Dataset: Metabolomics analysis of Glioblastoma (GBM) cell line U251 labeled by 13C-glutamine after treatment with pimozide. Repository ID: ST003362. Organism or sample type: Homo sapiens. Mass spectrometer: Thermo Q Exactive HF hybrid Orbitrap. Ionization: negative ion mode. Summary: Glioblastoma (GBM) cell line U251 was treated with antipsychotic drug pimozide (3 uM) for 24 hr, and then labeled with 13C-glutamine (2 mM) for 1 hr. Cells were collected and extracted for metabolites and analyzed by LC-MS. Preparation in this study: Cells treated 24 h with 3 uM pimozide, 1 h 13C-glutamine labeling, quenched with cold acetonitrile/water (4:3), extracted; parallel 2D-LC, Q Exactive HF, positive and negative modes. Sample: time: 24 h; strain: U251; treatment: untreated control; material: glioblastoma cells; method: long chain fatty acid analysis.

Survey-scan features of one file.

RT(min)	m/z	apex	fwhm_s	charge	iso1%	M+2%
14.45	422.273	9.1e4	2	-	-	-
14.45	683.586	8.7e4	2	-	-	-
14.45	569.454	7.6e4	2	-	-	-
14.45	453.360	6.3e4	3	-	-	-
14.45	231.088	7.9e4	4	-	-	-
14.45	289.129	7.1e4	5	-	-	-
14.45	359.171	6.6e4	5	-	-	-
14.45	397.332	6.8e4	3	-	-	-
14.46	349.238	1.1e5	3	-	-	-
14.46	353.266	9.0e4	3	-	-	-
14.46	241.108	8.4e4	6	-	-	-
14.46	287.114	7.0e4	6	-	-	-
14.46	371.226	6.9e4	4	-	-	-
14.46	185.082	6.3e4	7	-	-	-
14.46	558.321	2.6e5	4	1	33	-
14.46	398.213	1.4e5	3	1	32	-
14.46	245.103	1.4e5	4	-	-	-
14.46	439.320	1.3e5	2	-	-	-
14.46	255.088	1.0e5	5	-	-	-
14.46	278.185	8.4e4	6	-	-	-
14.46	345.155	8.2e4	6	-	-	-
14.46	229.109	7.8e4	4	-	-	-
14.46	199.098	7.1e4	5	-	-	-
14.46	315.145	7.0e4	4	-	-	-
14.46	257.140	6.7e4	4	-	-	-
14.46	323.187	6.6e4	4	-	-	-
14.46	227.093	6.6e4	5	-	-	-
14.46	243.088	6.6e4	4	-	-	-
14.46	243.124	6.6e4	5	-	-	-
14.46	196.026	2.2e5	4	-	-	-
14.46	639.577	2.1e5	3	1	44	-
14.46	293.176	1.8e5	4	1	22	-
14.46	385.188	1.6e5	4	1	24	-
14.46	427.307	1.5e5	3	1	24	-
14.46	381.247	1.4e5	4	1	32	-
14.46	335.221	1.3e5	3	-	-	-
14.46	313.221	1.2e5	3	-	-	-
14.46	441.320	1.2e5	3	-	-	-
14.46	257.103	1.2e5	4	-	-	-
14.46	255.026	9.3e4	13	-	-	-
